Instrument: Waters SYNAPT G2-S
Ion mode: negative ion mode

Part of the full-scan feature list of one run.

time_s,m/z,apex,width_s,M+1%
33,385.872,3.0e2,28,-
33,376.875,2.3e2,13,-
33,535.837,2.1e2,12,-
33,411.794,2.0e2,9,-
33,222.900,2.0e2,16,-
33,512.786,1.9e2,7,-
33,550.842,1.7e2,11,-
35,308.892,3.6e2,8,-
35,158.978,2.9e2,9,-
35,222.960,2.6e2,25,-
35,420.904,2.3e2,9,-
35,854.722,2.2e2,7,-
35,145.931,2.2e2,17,-
35,466.884,2.1e2,8,-
35,461.777,2.1e2,7,-
35,256.236,2.0e2,8,-
35,323.856,2.0e2,8,-
35,453.923,2.0e2,5,-
35,610.780,1.7e2,10,-
35,480.787,1.6e2,15,-
36,245.894,4.0e2,12,-
36,440.887,3.1e2,32,-
37,490.803,3.7e2,24,-
37,612.779,3.6e2,15,-
37,89.025,2.1e2,20,-
37,488.893,1.9e2,12,-
37,888.644,1.6e2,7,-
38,434.914,4.4e2,26,-
38,238.870,4.0e2,49,-
38,634.801,3.8e2,24,-
38,256.910,2.7e2,5,-
38,184.950,2.3e2,12,-
38,597.775,2.2e2,13,-
39,582.774,2.8e2,11,-
39,422.810,2.1e2,17,-
40,368.889,7.3e2,4,-
40,300.902,4.5e2,10,-
40,524.810,2.9e2,11,-
40,185.875,2.9e2,17,-
40,504.865,2.2e2,7,-
41,156.895,6.2e2,8,-
41,94.925,5.6e2,4,-
41,288.858,4.1e2,4,-
41,158.893,2.5e2,27,-
41,456.827,2.5e2,18,-
42,164.837,8.1e2,4,-
42,92.928,7.5e2,6,-
42,281.853,5.1e2,10,-
42,230.899,4.6e2,6,-
42,182.881,4.4e2,4,-
42,230.881,4.1e2,8,-
42,358.860,3.8e2,6,-
42,286.862,3.3e2,4,-
42,126.881,2.8e2,4,-
42,420.808,2.1e2,16,-
42,242.872,1.8e2,12,-
43,104.954,5.3e2,9,-
43,166.924,4.9e2,6,-
43,374.905,4.4e2,11,-
43,264.851,3.7e2,9,-
43,132.868,2.4e2,9,-
44,242.080,7.4e2,5,-
44,200.023,5.3e2,6,-
44,232.915,4.8e2,11,-
44,320.851,4.7e2,10,-
44,510.881,3.3e2,17,-
44,164.896,2.2e2,7,-
46,199.038,5.6e2,4,-
46,129.976,5.4e2,6,-
46,168.028,5.1e2,11,-
46,170.944,4.6e2,10,-
46,390.835,3.6e2,10,-
47,378.917,9.4e2,7,-
47,466.854,8.7e2,6,-
47,394.889,6.0e2,7,-
47,430.837,5.6e2,7,-
47,444.869,4.3e2,7,-
47,236.016,3.9e2,11,-
48,460.836,9.5e2,4,-
48,408.821,9.2e2,7,-
48,228.893,6.3e2,7,-
48,492.811,3.4e2,10,-
48,372.901,3.0e2,8,-
48,230.884,3.0e2,10,-
48,323.855,2.8e2,5,-
48,146.046,2.2e2,8,-
48,178.072,2.0e2,5,-
49,321.856,7.8e2,8,-
49,290.891,7.4e2,7,-
49,102.949,6.1e2,4,-
49,196.921,5.8e2,8,-
49,167.918,4.8e2,5,-
49,385.872,4.6e2,8,-
49,341.864,3.8e2,7,-
49,424.820,3.8e2,6,-
49,151.924,3.1e2,14,-
49,245.876,2.8e2,6,-
50,89.025,9.0e2,7,-
50,128.036,8.8e2,5,-
50,271.875,7.7e2,6,-
50,245.895,5.4e2,5,-
50,435.855,5.3e2,9,-
50,180.067,5.3e2,6,-
50,96.961,4.2e2,7,-
50,417.845,2.2e2,13,-
50,349.850,2.2e2,4,-
50,256.911,1.7e2,8,-
50,192.087,1.7e2,6,-
51,172.958,5.6e2,11,-
51,232.924,4.5e2,18,-
51,284.267,3.2e2,8,-
52,428.960,3.9e2,8,-
52,744.819,3.6e2,7,-
52,320.924,3.6e2,8,-
52,507.806,3.2e2,16,-
52,529.789,2.9e2,24,-
52,178.050,2.4e2,16,-
52,354.924,2.0e2,8,-
53,358.935,6.3e2,7,-
53,434.916,5.2e2,22,-
53,398.902,4.9e2,6,-
53,608.845,4.3e2,6,-
53,444.893,3.1e2,6,-
53,602.861,3.1e2,8,-
53,458.867,2.9e2,13,-
53,388.914,2.6e2,9,-
53,236.869,1.9e2,6,-
54,292.986,9.4e2,6,-
54,290.949,8.6e2,8,-
54,578.867,8.1e2,8,-
54,240.929,8.0e2,7,-
54,400.909,7.9e2,6,-
54,740.843,7.5e2,7,-
54,672.856,7.3e2,7,-
54,322.911,7.3e2,9,-
54,360.973,6.6e2,8,-
54,332.921,6.4e2,6,-
54,808.830,5.5e2,6,-
54,564.936,4.9e2,6,-
54,458.881,4.7e2,6,-
54,630.884,4.7e2,9,-
54,714.844,4.7e2,7,-
54,342.871,4.6e2,8,-
54,308.916,4.5e2,11,-
54,932.808,4.5e2,5,-
54,626.871,4.4e2,6,-
54,376.904,4.4e2,13,-
54,876.816,4.1e2,3,-
54,580.866,3.7e2,7,-
54,162.968,3.3e2,8,-
54,880.789,2.7e2,7,-
54,798.799,2.7e2,5,-
54,421.810,2.7e2,15,-
54,768.790,2.5e2,4,-
54,332.843,1.6e2,7,-
55,860.842,9.5e2,6,-
55,728.844,9.0e2,6,-
55,366.929,7.5e2,12,-
55,222.961,7.4e2,7,-
55,494.909,6.9e2,9,-
55,254.927,6.7e2,11,-
55,646.853,6.1e2,7,-
55,864.819,6.0e2,7,-
55,562.896,5.9e2,7,-
55,796.834,5.8e2,8,-
55,397.860,4.4e2,48,-
55,512.876,4.0e2,8,-
55,526.861,3.7e2,14,-
55,252.937,3.6e2,7,-
55,570.889,3.4e2,7,-
55,224.999,3.4e2,7,-
55,662.833,3.4e2,6,-
55,594.854,3.1e2,6,-
55,540.857,3.0e2,8,-
55,558.885,2.7e2,6,-
55,170.945,2.4e2,10,-
55,490.898,2.2e2,6,-
57,154.948,7.4e2,19,-
57,330.914,5.4e2,6,-
57,388.909,4.4e2,7,-
57,548.858,4.0e2,6,-
57,396.891,3.9e2,15,-
57,176.929,3.2e2,8,-
57,186.939,3.0e2,16,-
57,130.087,2.6e2,6,-
57,556.855,2.3e2,7,-
57,597.778,2.2e2,10,-
57,828.808,1.8e2,7,-
58,462.877,3.9e2,11,-
58,676.831,3.3e2,7,-
58,365.887,2.7e2,8,-
58,323.219,2.7e2,20,-
58,475.836,2.1e2,12,-
59,602.827,7.5e2,41,-
59,650.863,4.1e2,6,-
59,770.773,2.8e2,7,-
59,420.906,2.7e2,32,-
59,533.835,2.5e2,8,-
59,838.758,2.3e2,8,-
59,718.854,2.1e2,20,-
59,164.896,2.1e2,8,-
60,248.907,5.8e2,3,-
60,208.961,5.7e2,5,-
60,465.851,4.5e2,12,-
60,388.838,3.5e2,29,-
60,384.877,3.1e2,12,-
60,114.989,2.6e2,27,-
60,686.774,2.5e2,8,-
60,488.893,2.4e2,19,-
60,478.843,2.4e2,4,-
60,524.813,2.4e2,11,-
60,542.838,2.0e2,8,-
60,451.881,2.0e2,4,-
60,456.824,1.9e2,7,-
60,610.825,1.9e2,7,-
61,498.825,9.1e2,17,-
61,508.877,7.9e2,3,-
61,596.810,7.8e2,15,-
61,308.891,7.7e2,3,-
61,440.887,7.4e2,9,-
61,512.853,6.4e2,6,-
61,544.819,4.0e2,8,-
61,262.857,3.9e2,6,-
61,192.929,3.6e2,8,-
61,158.978,3.4e2,13,-
61,650.767,3.4e2,14,-
61,176.960,3.4e2,5,-
61,195.906,3.4e2,11,-
61,498.791,3.3e2,9,-
61,379.919,3.1e2,9,-
61,388.872,3.0e2,9,-
61,576.859,2.7e2,9,-
61,352.859,2.7e2,10,-
61,359.874,2.5e2,11,-
61,530.867,2.3e2,24,-
61,432.836,2.3e2,14,-
61,854.725,2.3e2,6,-
61,716.722,2.3e2,10,-
61,232.914,2.1e2,14,-
61,447.909,2.1e2,6,-
62,228.892,8.4e2,18,-
62,392.849,7.4e2,14,-
62,196.921,6.4e2,24,-
62,290.891,6.3e2,18,-
62,186.874,6.1e2,18,-
62,408.823,6.0e2,7,-
62,492.807,5.7e2,13,-
62,340.836,5.0e2,7,-
62,362.851,4.9e2,35,-
62,322.865,4.4e2,12,-
62,456.860,4.3e2,19,-
62,628.785,4.2e2,12,-
62,514.791,4.2e2,11,-
62,476.841,4.1e2,20,-
62,256.911,4.1e2,7,-
62,368.890,4.0e2,17,-
62,132.905,4.0e2,9,-
62,544.796,3.8e2,6,-
62,262.892,3.8e2,44,-
62,230.882,3.2e2,12,-
62,482.821,3.1e2,16,-
62,476.809,3.0e2,16,-
62,192.910,3.0e2,12,-
62,218.982,2.7e2,26,-
62,497.821,2.5e2,15,-
62,462.836,2.5e2,11,-
62,560.792,2.5e2,5,-
62,323.861,2.2e2,11,-
62,778.717,2.1e2,12,-
63,258.916,9.2e2,15,-
63,320.886,8.6e2,8,-
63,528.824,8.1e2,10,-
63,382.894,6.9e2,39,-
63,178.933,6.1e2,5,-
63,566.814,6.0e2,10,-
63,196.902,5.8e2,9,-
63,664.800,5.4e2,5,-
63,102.949,4.3e2,19,-
63,618.792,3.1e2,17,-
63,397.856,2.9e2,15,-
63,624.811,2.8e2,6,-
63,214.912,2.8e2,22,-
63,328.902,2.8e2,23,-
64,358.874,8.2e2,15,-
64,392.885,4.5e2,14,-
64,308.897,4.3e2,7,-
64,431.837,3.7e2,18,-
64,550.807,3.2e2,7,-
64,151.915,2.8e2,24,-
64,516.830,2.6e2,12,-
64,808.715,2.5e2,7,-
64,559.791,2.5e2,17,-
64,324.899,2.4e2,16,-
64,524.843,2.1e2,9,-
64,184.950,2.0e2,8,-
64,180.912,2.0e2,24,-
65,332.879,3.8e2,16,-
65,286.843,3.7e2,9,-
65,582.779,3.6e2,12,-
65,331.880,2.7e2,26,-
65,194.940,2.7e2,19,-
65,248.899,2.3e2,6,-
65,511.750,2.3e2,9,-
65,261.847,2.2e2,7,-
65,644.749,2.0e2,7,-
65,452.865,1.8e2,10,-
65,238.915,1.7e2,4,-
65,246.921,1.6e2,7,-
66,182.955,3.1e2,8,-
66,210.949,2.6e2,16,-
66,626.777,2.1e2,11,-
66,320.851,2.0e2,8,-
68,702.784,3.3e2,31,-
68,411.792,1.9e2,7,-
69,376.883,5.1e2,20,-
69,475.836,3.2e2,7,-
69,519.872,2.6e2,7,-
69,453.924,2.6e2,20,-
69,560.799,2.2e2,10,-
69,360.974,1.6e2,7,-
70,558.791,3.3e2,37,-
70,245.877,3.2e2,15,-
70,417.845,3.1e2,9,-
70,536.845,3.1e2,12,-
70,496.886,2.1e2,10,-
70,245.893,1.9e2,10,-
71,162.968,4.0e2,6,-
71,466.887,3.2e2,39,-
71,468.851,3.2e2,23,-
71,238.871,2.6e2,26,-
71,317.879,2.1e2,13,-
71,399.859,1.9e2,9,-
71,145.931,1.8e2,4,-
71,436.877,1.8e2,7,-
72,322.861,6.0e2,15,-
72,582.776,3.5e2,37,-
72,340.875,3.3e2,5,-
72,550.841,3.1e2,25,-
72,165.903,3.0e2,43,-
72,578.866,2.5e2,6,-
72,597.773,2.2e2,24,-
73,365.887,3.1e2,14,-
73,467.853,2.6e2,8,-
73,638.800,2.1e2,16,-
73,732.782,2.0e2,9,-
73,166.866,1.9e2,25,-
73,292.892,1.6e2,9,-
73,250.963,1.6e2,14,-
73,838.723,1.6e2,10,-
74,420.809,2.5e2,15,-
75,634.798,4.9e2,50,-
75,535.842,2.8e2,14,-
75,232.915,2.2e2,11,-
75,261.846,2.0e2,15,-
76,428.898,4.0e2,27,-
76,167.980,3.7e2,10,-
76,444.860,2.7e2,11,-
76,161.894,2.1e2,13,-
76,170.944,1.8e2,9,-
77,322.864,5.8e2,28,-
77,786.745,4.1e2,8,-
77,565.804,2.6e2,18,-
77,596.847,2.5e2,20,-
77,686.809,2.3e2,17,-
77,242.872,2.1e2,26,-
77,576.856,1.8e2,7,-
77,388.873,1.6e2,7,-
79,497.817,3.2e2,50,-
79,728.847,3.1e2,8,-
79,322.901,2.8e2,9,-
79,248.900,2.6e2,10,-
79,482.851,2.5e2,16,-
79,612.784,2.4e2,10,-
79,308.891,2.2e2,18,-
80,151.924,4.0e2,21,-
80,475.834,3.1e2,10,-
80,195.905,2.9e2,20,-
80,390.893,2.9e2,28,-
80,496.884,2.7e2,13,-
80,222.900,2.0e2,7,-
80,580.769,1.9e2,11,-
80,472.830,1.6e2,9,-
81,560.790,3.7e2,7,-
81,426.861,3.2e2,58,-
81,260.917,2.2e2,13,-
81,592.802,1.9e2,9,-
81,610.815,1.7e2,8,-
82,274.883,3.8e2,57,-
82,670.806,3.1e2,14,-
83,227.882,4.0e2,15,-
83,244.878,3.5e2,13,-
83,458.886,2.5e2,10,-
83,114.989,2.0e2,5,-
83,239.871,2.0e2,13,-
84,458.879,4.7e2,10,-
84,274.885,3.3e2,11,-
84,320.850,2.3e2,8,-
84,423.812,2.0e2,11,-
85,618.829,3.4e2,13,-
85,718.755,3.0e2,20,-
